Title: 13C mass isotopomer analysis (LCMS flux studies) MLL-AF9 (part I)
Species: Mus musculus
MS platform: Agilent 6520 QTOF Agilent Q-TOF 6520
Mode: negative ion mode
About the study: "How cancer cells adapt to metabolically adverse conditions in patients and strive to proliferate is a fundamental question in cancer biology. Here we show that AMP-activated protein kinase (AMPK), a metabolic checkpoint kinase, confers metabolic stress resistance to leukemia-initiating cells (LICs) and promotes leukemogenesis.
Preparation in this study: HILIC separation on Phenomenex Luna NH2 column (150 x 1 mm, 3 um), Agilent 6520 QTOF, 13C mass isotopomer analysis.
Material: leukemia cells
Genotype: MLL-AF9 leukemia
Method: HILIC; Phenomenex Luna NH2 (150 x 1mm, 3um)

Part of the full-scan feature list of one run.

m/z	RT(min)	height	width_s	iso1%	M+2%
331.101	13.35	2.5e3	12	-	-
288.066	13.35	1.6e3	22	-	-
445.133	13.35	1.2e3	28	-	-
271.101	13.38	2.3e3	19	-	-
918.328	13.38	1.3e3	6	-	-
852.504	13.38	1.3e3	56	-	-
1051.530	13.38	1.2e3	9	107	-
174.954	13.40	3.7e3	56	-	-
932.946	13.41	1.7e3	21	-	-
401.048	13.43	1.3e3	58	-	-
248.044	13.45	1.6e3	61	-	-
152.936	13.45	1.5e3	28	-	-
638.210	13.45	1.3e3	22	-	-
635.219	13.46	3.8e3	64	-	-
329.093	13.46	1.8e3	39	-	-
162.837	13.48	3.0e3	78	-	-
367.241	13.48	2.0e3	51	-	-
932.441	13.48	1.7e3	21	-	-
260.917	13.48	1.6e3	17	-	-
694.891	13.48	1.4e3	10	41	-
388.130	13.50	2.6e3	69	-	-
235.180	13.50	1.7e3	82	-	-
933.444	13.50	1.7e3	23	-	-
211.076	13.51	1.4e3	18	-	-
904.467	13.53	5.7e3	22	-	-
195.809	13.55	2.3e3	112	-	-
517.266	13.55	1.2e3	39	-	-
347.091	13.56	2.3e3	68	30	-
177.023	13.56	1.4e3	38	-	-
422.108	13.56	1.3e3	35	-	-
317.091	13.56	1.2e3	6	-	-
904.969	13.58	3.3e3	22	27	-
1086.028	13.58	1.8e3	19	109	-
905.471	13.58	1.7e3	27	-	-
513.291	13.58	1.2e3	53	-	-
378.132	13.61	5.3e3	8	21	8
331.103	13.61	2.6e3	47	-	-
197.809	13.61	2.5e3	10	-	-
288.068	13.61	1.6e3	14	-	-
209.933	13.61	1.2e3	36	-	-
160.841	13.63	2.8e3	77	-	-
444.131	13.65	3.2e3	55	-	-
389.120	13.65	2.0e3	43	-	-
304.062	13.65	1.7e3	62	-	-
636.235	13.66	3.0e3	49	-	-
1086.531	13.66	2.4e3	17	48	-
470.254	13.66	2.3e3	51	-	-
423.095	13.66	1.5e3	45	-	-
521.107	13.68	5.3e3	67	36	16
119.031	13.68	2.6e3	12	-	-
317.094	13.70	1.5e3	24	-	-
431.178	13.70	1.3e3	8	-	-
159.843	13.71	1.4e3	38	-	-
336.897	13.73	2.5e3	57	-	-
326.033	13.73	1.8e3	67	-	-
640.277	13.73	1.7e3	182	-	-
276.048	13.73	1.5e3	29	-	-
515.277	13.73	1.5e3	74	-	-
195.032	13.75	2.5e3	40	-	-
595.314	13.75	1.2e3	13	-	-
161.841	13.76	1.5e3	35	-	-
670.223	13.78	1.6e3	74	-	-
260.918	13.80	1.9e3	14	-	-
270.937	13.80	1.2e3	14	-	-
286.910	13.81	4.5e3	71	-	-
343.091	13.81	3.0e3	9	-	-
312.906	13.83	3.9e3	42	30	-
580.257	13.83	2.3e3	118	-	-
389.116	13.83	1.8e3	10	-	-
234.922	13.85	3.2e3	31	-	-
304.068	13.85	1.5e3	10	-	-
372.132	13.85	1.3e3	45	-	-
429.056	13.86	2.8e3	8	-	-
489.271	13.86	1.5e3	59	-	-
214.913	13.86	1.3e3	66	-	-
197.806	13.88	3.0e3	130	-	-
259.920	13.88	2.2e3	85	-	-
503.269	13.88	1.8e3	53	-	-
199.803	13.88	1.5e3	91	-	-
579.078	13.88	1.5e3	38	-	-
314.905	13.90	1.8e3	37	-	-
672.223	13.90	1.4e3	48	-	-
210.930	13.91	4.7e3	69	-	-
470.263	13.91	2.2e3	13	-	-
501.262	13.91	1.5e3	58	-	-
472.246	13.91	1.2e3	31	-	-
330.918	13.93	3.6e3	60	26	50
257.924	13.93	2.8e3	51	-	-
288.908	13.93	2.7e3	57	-	-
276.930	13.93	1.5e3	69	-	-
261.055	13.93	1.5e3	41	-	-
330.081	13.93	1.3e3	17	-	-
233.923	13.95	2.4e3	49	-	-
435.252	13.95	1.8e3	12	-	-
389.122	13.96	1.8e3	19	-	-
467.276	13.98	5.1e3	18	-	-
469.286	13.98	3.0e3	16	-	-
371.242	13.98	1.8e3	13	-	-
271.037	13.98	1.2e3	16	-	-
223.205	14.00	4.0e3	10	15	-
503.011	14.00	3.0e3	7	-	-
132.030	14.00	1.9e3	16	-	-
467.034	14.00	1.8e3	8	-	-
250.057	14.00	1.6e3	21	-	-
505.007	14.00	1.3e3	6	-	-
239.033	14.01	5.2e3	5	-	-
267.196	14.01	3.1e3	10	22	-
171.076	14.01	2.7e3	20	-	-
271.156	14.03	2.5e3	70	-	-
628.118	14.03	1.3e3	7	-	-
171.006	14.06	3.6e3	8	-	-
437.265	14.06	2.8e3	18	33	-
272.055	14.08	5.1e3	6	-	-
644.314	14.08	3.1e3	8	65	-
727.274	14.08	2.0e3	8	39	-
78.958	14.10	4.5e3	13	-	-
278.045	14.10	1.4e3	13	-	-
421.271	14.10	1.2e3	9	-	-
122.984	14.11	2.2e3	15	-	-
635.232	14.11	2.2e3	9	-	-
453.214	14.11	1.6e3	11	-	-
473.238	14.11	1.4e3	11	-	-
431.224	14.13	3.2e3	7	-	-
182.057	14.13	2.6e3	15	-	-
487.277	14.13	2.0e3	14	-	-
96.969	14.13	2.0e3	9	-	-
634.245	14.15	5.4e3	117	-	-
776.385	14.15	2.1e3	6	53	-
545.272	14.15	1.6e3	10	-	-
503.262	14.15	1.3e3	9	-	-
195.032	14.16	1.8e3	42	-	-
630.304	14.16	1.6e3	15	66	-
623.251	14.16	1.3e3	6	-	-
685.351	14.16	1.2e3	7	-	-
246.019	14.18	1.9e3	16	-	-
689.318	14.18	1.7e3	6	61	-
505.264	14.18	1.5e3	9	-	-
631.312	14.18	1.4e3	9	-	-
315.179	14.20	4.2e3	8	19	-
299.187	14.20	2.5e3	7	-	-
429.228	14.20	1.5e3	8	-	-
930.405	14.20	1.3e3	7	-	-
491.726	14.21	5.6e3	8	60	-
859.370	14.21	3.2e3	7	37	-
143.106	14.21	2.5e3	112	-	-
919.419	14.21	1.7e3	7	57	-
415.213	14.21	1.6e3	10	-	-
486.248	14.21	1.4e3	79	-	-
502.253	14.21	1.3e3	47	-	-
913.391	14.23	2.4e3	6	49	-
358.197	14.23	2.0e3	9	-	-
537.207	14.23	1.2e3	8	-	-
507.159	14.23	1.2e3	6	-	-
133.049	14.25	1.3e3	22	-	-
511.124	14.26	3.6e3	12	-	-
818.208	14.26	2.3e3	12	33	-
489.146	14.26	2.3e3	14	-	-
144.048	14.26	1.5e3	11	-	-
171.080	14.26	1.3e3	12	-	-
260.089	14.28	5.5e3	9	-	-
145.061	14.28	2.7e3	9	-	-
344.183	14.28	2.1e3	7	-	-
238.082	14.28	2.1e3	10	-	-
181.060	14.28	2.0e3	15	-	-
432.182	14.28	1.7e3	6	-	-
216.098	14.28	1.6e3	8	-	-
277.107	14.28	1.3e3	12	-	-
211.080	14.28	1.3e3	17	-	-
160.006	14.30	5.2e3	15	-	-
628.293	14.30	4.4e3	6	40	-
198.087	14.30	3.2e3	13	-	-
155.080	14.30	3.1e3	18	-	-
184.107	14.30	2.8e3	16	-	-
197.057	14.30	2.8e3	9	-	-
179.044	14.30	2.6e3	16	-	-
141.065	14.30	2.5e3	9	-	-
613.160	14.30	2.1e3	8	-	-
603.288	14.30	2.0e3	14	-	-
127.051	14.30	1.9e3	20	-	-
115.078	14.30	1.8e3	10	-	-
199.077	14.30	1.7e3	14	-	-
193.062	14.30	1.2e3	10	-	-
177.033	14.31	5.1e3	18	-	-
657.123	14.31	4.7e3	11	28	16
366.041	14.31	4.3e3	12	28	-
344.031	14.31	3.7e3	17	-	-
643.294	14.31	3.3e3	8	40	-
199.072	14.31	2.2e3	16	-	-
167.045	14.31	2.0e3	12	-	-
341.162	14.31	1.9e3	8	-	-
262.085	14.31	1.8e3	15	-	-
887.347	14.31	1.3e3	16	53	-
567.296	14.33	4.9e3	8	47	17
210.086	14.33	4.1e3	16	-	-
197.055	14.33	3.1e3	9	-	-
651.115	14.33	1.7e3	11	-	-
343.172	14.33	1.3e3	8	-	-
312.909	14.35	2.0e3	12	-	-
682.302	14.35	1.7e3	7	64	-
255.082	14.35	1.6e3	5	-	-
333.078	14.35	1.6e3	15	-	-
386.016	14.36	4.4e3	19	20	42
153.064	14.36	2.4e3	9	-	-
410.047	14.36	1.3e3	17	-	-
585.251	14.38	3.3e3	7	-	-
289.066	14.38	2.2e3	6	-	-
346.158	14.38	1.6e3	5	-	-
921.372	14.38	1.2e3	7	78	-
458.221	14.40	3.0e3	8	-	-
342.160	14.40	2.1e3	6	-	-
210.928	14.40	2.1e3	5	-	-
469.076	14.40	1.9e3	10	-	-
479.168	14.41	4.1e3	8	27	-
376.130	14.41	3.2e3	8	22	-
543.243	14.41	2.5e3	4	-	-
253.074	14.41	2.3e3	11	-	-
316.147	14.41	1.6e3	12	-	-
766.330	14.41	1.5e3	8	52	-
323.086	14.41	1.2e3	13	-	-
616.243	14.43	5.3e3	6	29	-
227.104	14.43	2.4e3	6	-	-
502.226	14.43	2.3e3	8	-	-
235.180	14.43	2.1e3	67	-	-
240.098	14.43	2.1e3	19	-	-
373.169	14.43	2.0e3	10	-	-
285.102	14.43	1.7e3	10	-	-
217.989	14.43	1.3e3	9	-	-
130.087	14.43	1.2e3	15	-	-
359.155	14.45	2.8e3	8	-	-
392.144	14.45	2.1e3	9	37	-
760.297	14.45	1.7e3	7	-	-
239.058	14.45	1.5e3	19	-	-
469.080	14.45	1.5e3	10	-	-
415.177	14.45	1.3e3	7	-	-
460.213	14.45	1.3e3	13	-	-
474.217	14.45	1.2e3	11	43	-
445.198	14.45	1.2e3	9	-	-
356.049	14.46	4.2e3	12	-	-
319.084	14.46	4.2e3	8	-	-
1085.552	14.46	3.5e3	10	112	-
332.141	14.46	2.7e3	8	-	-
320.080	14.46	2.5e3	14	-	-
302.135	14.46	2.3e3	9	-	-
1114.061	14.46	1.5e3	10	140	-
197.967	14.46	1.4e3	6	-	-
406.157	14.46	1.4e3	16	-	-
821.559	14.46	1.3e3	15	-	-
431.184	14.46	1.2e3	18	-	-
465.157	14.48	1.9e3	17	-	-
617.237	14.48	1.7e3	14	-	-
355.055	14.48	1.7e3	12	-	-
265.074	14.48	1.5e3	9	-	-
287.126	14.48	1.4e3	8	-	-
374.148	14.48	1.3e3	9	-	-
257.925	14.50	2.5e3	31	-	-
332.916	14.50	1.6e3	22	-	-
356.144	14.50	1.3e3	6	-	-
255.121	14.51	3.6e3	5	20	-
305.086	14.51	1.6e3	9	-	-
304.062	14.51	1.6e3	32	-	-
225.040	14.53	1.4e3	6	-	-
129.094	14.53	1.3e3	10	-	-
286.910	14.55	3.1e3	23	-	-
358.131	14.55	2.6e3	6	-	-
242.079	14.55	2.6e3	12	-	-
210.090	14.55	1.5e3	6	-	-
331.108	14.55	1.3e3	14	-	-
227.092	14.56	5.1e3	8	-	-
442.134	14.56	3.4e3	16	-	-
376.137	14.56	2.4e3	5	29	-
185.058	14.56	2.3e3	9	-	-
372.138	14.56	2.2e3	10	-	-
301.152	14.56	1.7e3	6	-	-
347.110	14.56	1.2e3	13	-	-
834.528	14.58	5.9e3	169	-	-
171.041	14.58	4.6e3	7	-	-
279.098	14.58	4.6e3	8	23	-
115.076	14.58	2.1e3	76	-	-
289.094	14.58	2.1e3	4	-	-
224.022	14.58	2.0e3	9	-	-
271.155	14.58	1.9e3	22	-	-
233.923	14.58	1.6e3	17	-	-
260.919	14.58	1.5e3	36	-	-
124.006	14.58	1.4e3	6	-	-
388.132	14.58	1.3e3	12	-	-
211.029	14.58	1.3e3	9	-	-
315.042	14.60	4.8e3	9	-	-
399.047	14.60	3.0e3	8	-	-
345.096	14.60	2.4e3	6	-	-
337.164	14.60	2.2e3	7	-	-
173.957	14.60	1.6e3	97	-	-
271.097	14.60	1.4e3	9	-	-
129.052	14.60	1.4e3	5	-	-
160.011	14.60	1.3e3	5	-	-
503.273	14.60	1.3e3	24	-	-
210.931	14.61	2.9e3	20	-	-
273.093	14.61	2.0e3	7	-	-
258.077	14.61	1.7e3	4	-	-
465.160	14.61	1.6e3	55	-	-
288.911	14.61	1.5e3	18	-	-
159.076	14.61	1.3e3	7	-	-
277.108	14.61	1.2e3	12	-	-
275.094	14.63	5.9e3	8	-	-
330.918	14.63	3.1e3	17	-	-
727.270	14.63	2.3e3	9	48	-
244.068	14.63	1.9e3	9	-	-
288.071	14.63	1.8e3	8	-	-
635.226	14.63	1.6e3	12	-	-
194.904	14.63	1.5e3	8	-	-
788.331	14.63	1.4e3	10	91	-
247.092	14.65	5.7e3	7	-	-
201.109	14.65	2.8e3	10	-	-
263.006	14.65	2.0e3	17	-	-
237.044	14.65	1.5e3	6	-	-
144.065	14.66	4.9e3	7	-	-
260.090	14.66	3.8e3	20	-	-
170.045	14.66	2.7e3	8	-	-
291.083	14.66	2.2e3	9	-	-
199.074	14.66	1.6e3	8	-	-
407.149	14.66	1.4e3	6	-	-
501.261	14.66	1.3e3	18	-	-
211.132	14.68	3.3e3	7	-	-
359.121	14.68	2.2e3	7	-	-
246.072	14.68	1.7e3	7	-	-
473.181	14.68	1.6e3	7	54	-
351.011	14.68	1.4e3	9	-	-
125.095	14.68	1.3e3	11	-	-
152.985	14.70	1.8e3	6	-	-
200.056	14.70	1.7e3	7	-	-
276.932	14.70	1.3e3	9	-	-
88.040	14.71	4.5e3	7	-	-
156.029	14.71	4.0e3	7	-	-
145.096	14.71	3.3e3	26	-	-
423.147	14.71	2.4e3	8	-	-
947.366	14.71	1.8e3	9	55	-
205.068	14.71	1.8e3	13	-	-
617.237	14.71	1.7e3	50	-	-
199.803	14.71	1.4e3	35	-	-
191.054	14.71	1.3e3	12	-	-
422.155	14.73	6.1e3	7	-	-
114.019	14.73	4.4e3	7	-	-
132.031	14.73	2.0e3	11	-	-
221.074	14.73	1.2e3	6	-	-
173.086	14.75	4.8e3	5	-	-
406.154	14.75	1.5e3	5	-	-
168.981	14.76	2.4e3	4	-	-
188.984	14.76	1.6e3	9	-	-
101.024	14.76	1.4e3	7	-	-
131.078	14.76	1.3e3	7	-	-
303.052	14.78	3.5e3	4	-	-
194.995	14.78	3.1e3	9	-	-
85.029	14.78	1.9e3	5	-	-
68.050	14.78	1.4e3	7	-	-
190.015	14.78	1.3e3	7	-	-
332.130	14.80	1.3e3	8	-	-
323.006	14.81	3.7e3	6	-	-
285.095	14.81	1.5e3	12	-	-
73.029	14.85	4.2e3	8	-	-
159.009	14.88	4.2e3	10	-	-
119.034	14.88	3.6e3	220	-	-
138.990	14.88	1.7e3	13	-	-
87.007	14.88	1.5e3	14	-	-
154.992	14.90	2.3e3	10	-	-
192.973	14.90	2.0e3	12	-	-
212.954	14.91	1.5e3	13	-	-
285.100	14.91	1.3e3	14	-	-
190.971	14.93	3.5e3	10	-	-
290.983	14.93	2.3e3	10	-	-
72.993	14.93	1.2e3	9	-	-
761.515	14.95	3.6e3	90	-	-
322.042	14.96	5.4e3	8	-	-
671.097	14.96	2.1e3	9	37	57
635.122	14.96	1.5e3	8	-	-
271.097	14.96	1.3e3	43	-	-
323.053	14.98	1.3e3	9	-	-
547.161	15.00	1.4e3	16	34	-
353.071	15.01	1.3e3	15	-	-
150.999	15.03	1.8e3	12	-	-
290.085	15.03	1.3e3	7	-	-
313.042	15.05	3.1e3	7	-	-
281.025	15.05	2.4e3	7	-	-
223.027	15.06	3.8e3	8	-	-
286.912	15.06	1.9e3	11	-	-
519.108	15.06	1.8e3	12	-	-
315.964	15.06	1.4e3	14	-	-
208.935	15.08	4.9e3	10	-	-
315.047	15.08	3.0e3	8	-	-
314.047	15.08	2.8e3	6	-	-
186.976	15.08	2.4e3	9	-	-
173.101	15.08	1.9e3	18	-	-
295.093	15.08	1.7e3	7	-	-
686.018	15.10	3.8e3	5	22	52
348.086	15.10	3.7e3	8	21	-
210.933	15.10	2.3e3	12	-	-
318.076	15.10	1.9e3	9	-	-
313.967	15.10	1.8e3	12	-	-
271.156	15.10	1.5e3	24	-	-
454.110	15.10	1.3e3	10	-	-
253.038	15.11	5.0e3	8	-	-
494.045	15.11	3.1e3	8	26	-
